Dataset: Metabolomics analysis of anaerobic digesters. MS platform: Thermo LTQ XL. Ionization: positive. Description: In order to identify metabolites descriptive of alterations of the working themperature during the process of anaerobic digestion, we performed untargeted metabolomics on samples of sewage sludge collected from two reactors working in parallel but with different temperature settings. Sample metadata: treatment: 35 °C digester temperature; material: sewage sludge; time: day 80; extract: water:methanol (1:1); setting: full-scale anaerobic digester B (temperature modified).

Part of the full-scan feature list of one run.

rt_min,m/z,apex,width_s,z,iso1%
21.00,146.095,9.9e3,25,-,-
21.00,60.045,8.6e3,9,-,-
21.00,61.047,8.3e3,12,-,-
21.01,164.121,1.6e4,12,-,-
21.01,278.955,1.2e4,21,-,-
21.01,114.892,1.0e4,13,-,-
21.01,480.279,9.9e3,17,-,-
21.01,98.975,9.2e3,21,-,-
21.04,64.015,3.9e5,4,-,-
21.04,74.096,9.0e4,9,-,-
21.04,382.028,8.7e3,7,-,-
21.06,165.109,2.9e5,9,-,-
21.06,286.108,2.2e4,13,-,-
21.06,325.072,1.5e4,12,-,-
21.06,60.057,1.2e4,5,-,-
21.06,267.171,8.5e3,21,-,-
21.07,406.202,1.0e4,52,-,-
21.07,459.351,8.5e3,6,-,-
21.09,611.354,1.0e4,38,-,-
21.12,88.075,7.1e4,74,-,-
21.12,81.987,2.4e4,13,-,-
21.13,192.141,5.2e4,137,-,-
21.13,218.996,1.2e4,12,-,-
21.15,164.106,9.2e4,14,-,-
21.15,325.073,1.6e4,7,-,-
21.15,503.376,9.6e3,7,-,-
21.18,112.895,2.9e4,96,-,-
21.18,59.059,2.1e4,6,-,-
21.18,117.113,1.2e4,6,-,-
21.18,286.104,1.0e4,6,-,-
21.18,354.941,9.3e3,8,-,-
21.19,326.067,1.1e4,26,-,-
21.19,247.209,9.6e3,22,-,-
21.21,358.368,1.1e4,53,-,-
21.21,80.993,8.5e3,11,-,-
21.21,204.016,8.5e3,20,-,-
21.22,120.966,2.8e4,5,-,-
21.22,178.125,2.4e4,51,-,-
21.22,117.113,2.1e4,22,-,-
21.22,98.975,9.9e3,14,-,-
21.24,165.109,3.0e5,14,-,-
21.24,240.999,1.0e4,14,-,-
21.24,286.122,9.4e3,7,-,-
21.25,199.180,9.7e3,43,-,-
21.25,222.152,8.6e3,12,-,-
21.27,164.115,4.6e4,8,-,-
21.27,204.141,1.3e4,13,-,-
21.27,109.076,1.1e4,20,-,-
21.27,105.042,1.0e4,21,-,-
21.30,74.096,1.0e5,63,-,-
21.31,81.987,2.9e4,9,-,-
21.31,164.118,1.6e4,9,-,-
21.31,83.060,8.5e3,12,-,-
21.33,112.895,2.1e4,20,-,-
21.33,114.091,1.5e4,13,-,-
21.34,77.071,1.2e4,20,-,-
21.34,382.028,1.1e4,56,-,-
21.36,64.015,3.3e5,13,-,-
21.37,146.094,3.2e4,4,-,-
21.39,204.994,8.7e3,17,-,-
21.42,117.113,2.4e4,11,-,-
21.42,325.072,1.5e4,31,-,-
21.42,288.117,1.4e4,9,-,-
21.42,167.110,1.2e4,14,-,-
21.42,590.425,1.2e4,37,-,-
21.43,64.015,3.3e5,4,-,-
21.43,165.109,3.0e5,11,-,-
21.43,286.107,1.6e4,15,-,-
21.43,164.121,1.1e4,17,-,-
21.43,459.350,1.1e4,13,-,-
21.43,224.128,1.0e4,14,-,-
21.43,260.044,9.4e3,20,-,-
21.45,96.921,1.2e4,21,-,-
21.46,138.938,8.2e3,13,-,-
21.48,60.045,8.9e3,17,-,-
21.49,64.015,3.3e5,5,-,-
21.49,222.005,1.3e4,13,-,-
21.51,326.067,1.3e4,26,-,-
21.54,182.031,9.4e3,31,-,-
21.55,64.015,3.1e5,4,-,-
21.55,164.100,1.4e4,34,-,-
21.55,105.042,1.3e4,11,-,-
21.57,165.109,3.1e5,5,-,-
21.57,140.001,1.5e5,41,-,-
21.57,199.180,8.7e3,18,-,-
21.57,95.060,8.6e3,22,-,-
21.58,123.091,3.5e5,5,-,-
21.58,268.103,1.6e4,56,-,-
21.58,222.163,9.7e3,25,-,-
21.60,81.987,3.6e4,22,-,-
21.63,166.106,2.0e5,124,-,-
21.63,256.964,1.5e4,7,-,-
21.64,104.992,1.3e4,14,-,-
21.64,81.044,1.1e4,25,-,-
21.64,267.171,8.9e3,14,-,-
21.66,114.892,9.4e3,30,-,-
21.66,524.305,8.2e3,18,-,-
21.66,104.107,8.0e3,27,-,-
21.67,64.015,3.1e5,13,-,-
21.67,164.113,6.8e4,28,-,-
21.67,164.114,6.3e4,6,-,-
21.67,164.103,3.9e4,7,-,-
21.67,176.139,3.6e4,41,-,-
21.67,158.986,8.8e3,29,-,-
21.67,109.076,8.0e3,6,-,-
21.69,158.996,3.1e4,38,-,-
21.69,204.995,8.9e3,35,-,-
21.69,289.113,8.5e3,23,-,-
21.70,166.112,1.3e4,93,-,-
21.72,163.968,8.9e3,25,-,-
21.73,83.060,8.8e3,21,-,-
21.73,218.996,8.0e3,13,-,-
21.75,224.128,1.0e4,10,-,-
21.75,326.067,9.7e3,5,-,-
21.76,273.167,8.5e3,9,-,-
21.78,611.354,9.3e3,9,-,-
21.79,164.092,8.2e3,14,-,-
21.81,503.376,8.0e3,21,-,-
21.82,164.140,1.3e4,13,-,-
21.82,222.005,8.0e3,20,-,-
21.84,200.025,1.2e4,15,-,-
21.84,326.067,1.1e4,13,-,-
21.84,391.284,1.1e4,21,-,-
21.84,212.087,8.7e3,4,-,-
21.85,165.109,3.2e5,7,-,-
21.85,64.015,3.0e5,10,-,-
21.87,146.099,1.3e4,74,-,-
21.88,364.091,1.7e4,26,-,-
21.88,114.091,1.4e4,14,-,-
21.88,286.122,1.2e4,10,-,-
21.88,288.117,1.0e4,19,-,-
21.90,59.059,2.0e4,5,-,-
21.91,60.044,3.9e5,6,1,2
21.94,124.095,9.6e3,10,-,-
21.96,81.988,2.6e4,8,-,-
21.96,325.072,1.5e4,23,-,-
21.97,242.087,1.2e4,50,-,-
21.99,164.126,1.0e4,24,-,-
22.02,104.992,1.2e4,22,-,-
22.04,83.060,1.0e4,16,-,-
22.04,356.351,8.2e3,22,-,-
22.05,268.097,2.5e4,9,-,-
22.05,326.067,1.3e4,13,-,-
22.07,170.128,2.5e4,50,-,-
22.07,164.095,9.4e3,17,-,-
22.08,155.154,8.6e3,8,-,-
22.10,64.015,2.9e5,5,-,-
22.11,281.189,9.0e3,26,-,-
22.11,164.124,8.5e3,31,-,-
22.14,114.091,1.5e4,14,-,-
22.22,123.091,4.1e5,4,-,-
22.22,96.921,1.1e4,68,-,-
22.22,77.071,8.8e3,41,-,-
22.22,114.893,8.6e3,13,-,-
22.25,164.079,1.6e4,12,-,-
22.25,105.042,9.5e3,15,-,-
22.28,459.351,1.2e4,17,-,-
22.29,164.106,9.6e4,4,-,-
22.29,199.039,3.1e4,17,-,-
22.29,286.106,1.5e4,49,-,-
22.29,326.065,1.1e4,16,-,-
22.29,267.172,8.9e3,21,-,-
22.29,59.073,8.2e3,86,-,-
22.31,123.091,4.0e5,14,-,-
22.31,64.015,3.0e5,22,-,-
22.31,166.106,1.8e5,56,-,-
22.31,101.071,9.8e4,128,-,-
22.31,146.094,2.5e4,6,-,-
22.32,120.966,2.5e4,47,-,-
22.32,268.097,1.9e4,13,-,-
22.34,153.090,2.6e4,42,-,-
22.34,286.107,1.6e4,52,-,-
22.34,130.059,9.5e3,6,-,-
22.35,287.116,1.0e5,71,-,-
22.35,81.987,2.9e4,26,-,-
22.35,164.079,1.6e4,10,-,-
22.35,289.113,8.9e3,24,-,-
22.37,117.113,4.7e4,39,-,-
22.37,325.072,1.6e4,16,-,-
22.37,326.068,1.2e4,19,-,-
22.37,224.128,8.2e3,87,-,-
22.38,165.109,2.9e5,15,-,-
22.43,104.107,9.0e3,40,-,-
22.44,286.119,3.3e4,8,-,-
22.44,150.094,1.2e4,52,-,-
22.46,288.117,1.3e4,22,-,-
22.46,151.096,8.2e3,71,-,-
22.47,356.352,8.6e3,9,-,-
22.49,268.098,1.8e4,12,-,-
22.50,123.091,4.1e5,9,1,3
22.50,81.044,1.0e4,47,-,-
22.52,165.109,2.8e5,5,-,-
22.52,328.321,9.6e3,7,-,-
22.55,74.096,8.9e4,103,-,-
22.55,101.071,6.5e4,6,-,-
22.55,455.347,1.6e4,11,-,-
22.55,95.060,8.8e3,24,-,-
22.56,60.044,3.9e5,19,-,-
22.56,81.988,2.1e4,16,-,-
22.56,411.321,1.7e4,14,-,-
22.56,325.073,1.1e4,5,-,-
22.59,146.093,1.4e4,19,-,-
22.61,101.071,7.2e4,14,-,-
22.61,105.042,1.3e4,23,-,-
22.64,326.069,9.5e3,6,-,-
22.65,117.113,6.7e4,13,-,-
22.68,123.091,3.6e5,5,-,-
22.68,165.109,2.7e5,14,1,7
22.68,155.087,1.1e4,6,-,-
22.68,60.057,8.4e3,28,-,-
22.70,286.122,1.0e4,8,-,-
22.71,164.106,6.5e4,5,-,-
22.71,112.895,2.3e4,63,-,-
22.71,286.108,1.6e4,8,-,-
22.71,219.017,9.7e3,46,-,-
22.73,104.107,9.7e3,10,-,-
22.74,176.139,5.1e4,68,-,-
22.74,114.091,1.5e4,42,-,-
22.76,164.080,8.1e3,17,-,-
22.79,144.982,1.6e4,14,-,-
22.79,326.067,1.2e4,26,-,-
22.79,104.992,9.2e3,19,-,-
22.80,330.336,1.3e4,13,-,-
22.82,59.062,8.6e3,8,-,-
22.82,482.404,8.4e3,5,-,-
22.85,212.086,1.4e4,26,-,-
22.85,146.094,1.2e4,6,-,-
22.87,165.109,2.3e5,5,-,-
22.87,302.305,1.2e4,9,-,-
22.87,281.188,1.1e4,40,-,-
22.88,123.091,3.2e5,5,-,-
22.88,146.094,2.0e4,14,-,-
22.88,114.091,1.4e4,8,-,-
22.90,164.171,1.5e4,84,-,-
22.90,325.073,1.4e4,62,-,-
22.90,326.067,1.3e4,21,-,-
22.90,164.121,1.2e4,9,-,-
22.91,155.154,8.4e3,7,-,-
22.93,60.044,3.8e5,5,-,-
22.94,164.106,8.0e4,9,-,-
22.94,222.163,1.3e4,31,-,-
22.94,105.042,1.0e4,22,-,-
22.94,267.171,9.2e3,35,-,-
22.96,123.091,3.3e5,7,-,-
22.96,64.015,2.8e5,10,-,-
22.96,120.966,3.0e4,17,-,-
22.96,358.367,1.2e4,72,-,-
22.97,60.044,4.1e5,6,-,-
22.97,286.119,2.6e4,7,-,-
22.97,165.115,1.0e4,18,-,-
22.99,114.893,9.2e3,43,-,-
23.00,81.988,1.8e4,11,-,-
23.00,104.992,1.0e4,21,-,-
23.02,164.116,2.5e4,18,-,-
23.02,274.273,2.0e4,33,-,-
23.03,165.109,2.6e5,14,-,-
23.03,286.107,1.4e4,38,-,-
23.03,286.122,1.2e4,6,-,-
23.03,288.117,1.1e4,27,-,-
23.03,172.152,8.5e3,43,-,-
23.09,123.091,3.1e5,10,1,3
23.09,192.141,3.2e4,71,-,-
23.11,96.921,1.3e4,30,-,-
23.11,104.107,1.1e4,11,-,-
23.11,105.042,9.4e3,9,-,-
23.14,64.015,2.5e5,15,-,-
23.14,164.106,6.2e4,5,-,-
23.15,165.109,2.4e5,11,-,-
23.15,118.086,9.8e4,72,-,-
23.15,164.049,1.3e4,57,-,-
23.15,164.079,1.1e4,13,-,-
23.17,166.106,1.5e5,68,-,-
23.17,120.966,1.6e4,7,-,-
23.17,164.140,9.4e3,8,-,-
23.18,60.057,9.5e3,16,-,-
23.21,391.284,1.0e4,8,-,-
23.26,286.120,1.3e4,26,-,-
23.26,96.921,9.0e3,16,-,-
23.26,399.999,9.0e3,93,-,-
23.29,164.116,2.1e4,14,-,-
23.30,463.305,8.9e3,12,-,-
23.33,123.091,3.0e5,15,-,-
23.33,81.987,2.1e4,65,-,-
23.33,164.080,1.4e4,26,-,-
23.33,263.178,8.9e3,18,-,-
23.35,287.116,8.1e4,7,-,-
23.35,140.001,5.6e4,29,-,-
23.35,178.125,1.6e4,28,-,-
23.35,150.094,1.0e4,57,-,-
23.36,165.109,2.2e5,5,1,6
23.36,268.097,2.0e4,6,-,-
23.36,268.103,1.2e4,27,-,-
23.36,378.321,1.0e4,17,-,-
23.36,77.071,9.8e3,16,-,-
23.39,164.140,1.3e4,20,-,-
23.41,60.057,9.0e3,12,-,-
23.42,165.109,2.3e5,10,-,-
23.42,449.216,1.2e4,15,-,-
23.42,286.122,8.0e3,16,-,-
23.47,155.087,2.0e4,19,-,-
23.47,195.122,9.2e3,26,-,-
23.47,167.110,8.4e3,24,-,-
23.47,415.324,8.2e3,5,-,-
23.49,287.116,7.3e4,14,-,-
23.55,146.094,1.1e4,12,-,-
23.56,64.015,2.5e5,8,-,-
23.56,59.061,1.7e4,4,-,-
23.56,196.952,9.6e3,6,-,-
23.56,224.128,8.3e3,36,-,-
23.58,286.108,1.1e4,6,-,-
23.58,114.892,8.6e3,37,-,-
23.59,165.109,1.8e5,5,-,-
23.61,59.062,8.4e3,8,-,-
23.65,268.097,1.8e4,7,-,-
23.67,96.921,1.1e4,21,-,-
23.68,165.109,1.9e5,6,-,-
23.68,164.107,4.1e4,10,-,-
23.68,204.141,8.7e3,18,-,-
23.70,123.091,2.5e5,6,-,-
23.70,326.067,1.0e4,6,-,-
23.73,286.121,8.1e3,6,-,-
23.77,123.091,2.5e5,7,-,-
23.80,81.987,2.2e4,9,-,-
23.80,286.108,1.0e4,11,-,-
23.80,56.049,9.2e3,20,-,-
23.80,105.042,8.5e3,13,-,-
23.82,60.044,3.5e5,5,-,-
23.82,287.116,7.5e4,13,-,-
23.82,81.044,1.0e4,43,-,-
23.85,164.106,5.1e4,15,-,-
23.87,165.109,1.9e5,7,-,-
23.87,288.116,9.5e3,10,-,-
23.88,104.992,1.1e4,5,-,-
23.90,79.989,3.5e5,6,-,-
23.90,112.896,2.0e4,7,-,-
23.94,60.044,3.2e5,5,1,2
23.94,287.116,7.6e4,21,-,-
23.96,64.015,2.6e5,5,-,-
23.96,117.113,1.1e5,95,-,-
23.96,82.052,8.8e3,6,-,-
23.99,268.097,1.6e4,24,-,-
24.00,104.992,1.3e4,31,-,-
24.02,114.091,1.1e4,8,-,-
24.02,345.170,8.4e3,13,-,-
24.05,165.115,8.0e3,17,-,-
24.06,286.107,1.0e4,26,-,-
24.06,394.352,8.1e3,28,-,-
24.09,60.044,3.6e5,6,-,-
24.09,120.966,1.4e4,12,-,-
24.12,64.015,2.4e5,13,-,-
24.12,325.072,1.1e4,22,-,-
24.12,193.143,8.2e3,9,-,-
24.14,96.921,1.3e4,7,-,-
24.17,81.987,2.3e4,17,-,-
24.17,326.067,1.4e4,28,-,-
24.17,164.140,9.0e3,31,-,-
24.19,268.103,1.3e4,28,-,-
24.19,146.094,8.5e3,28,-,-
24.22,286.121,1.1e4,32,-,-
24.23,104.992,9.0e3,13,-,-
24.25,64.015,2.2e5,5,-,-
24.25,104.107,8.2e3,34,-,-
24.28,325.072,1.1e4,10,-,-
24.29,81.987,2.1e4,6,-,-
24.31,60.044,3.8e5,6,-,-
24.32,64.015,2.4e5,6,-,-
24.34,114.091,1.4e4,16,-,-
24.34,146.093,1.4e4,7,-,-
24.37,268.096,9.8e3,11,-,-
24.38,64.015,2.6e5,5,-,-
24.38,81.987,1.4e4,6,-,-
24.41,287.116,7.0e4,26,-,-
24.46,64.015,2.5e5,7,-,-
24.46,81.044,8.3e3,32,-,-
24.48,268.097,1.8e4,4,-,-
24.48,164.103,1.6e4,15,-,-
24.57,286.105,8.9e3,8,-,-
24.57,286.107,8.8e3,12,-,-
24.64,79.989,3.6e5,10,-,-
24.64,166.114,8.1e3,14,-,-
24.67,286.119,1.6e4,10,-,-
24.72,79.989,3.8e5,16,-,-
24.72,64.015,2.3e5,11,-,-
24.74,178.125,8.8e3,10,-,-
24.77,526.430,8.9e3,46,-,-
24.80,81.044,9.6e3,6,-,-
24.81,60.044,3.8e5,6,-,-
24.87,83.060,1.2e4,15,-,-
24.89,81.987,1.5e4,32,-,-
24.90,286.105,8.3e3,13,-,-
24.95,79.989,3.4e5,6,-,-
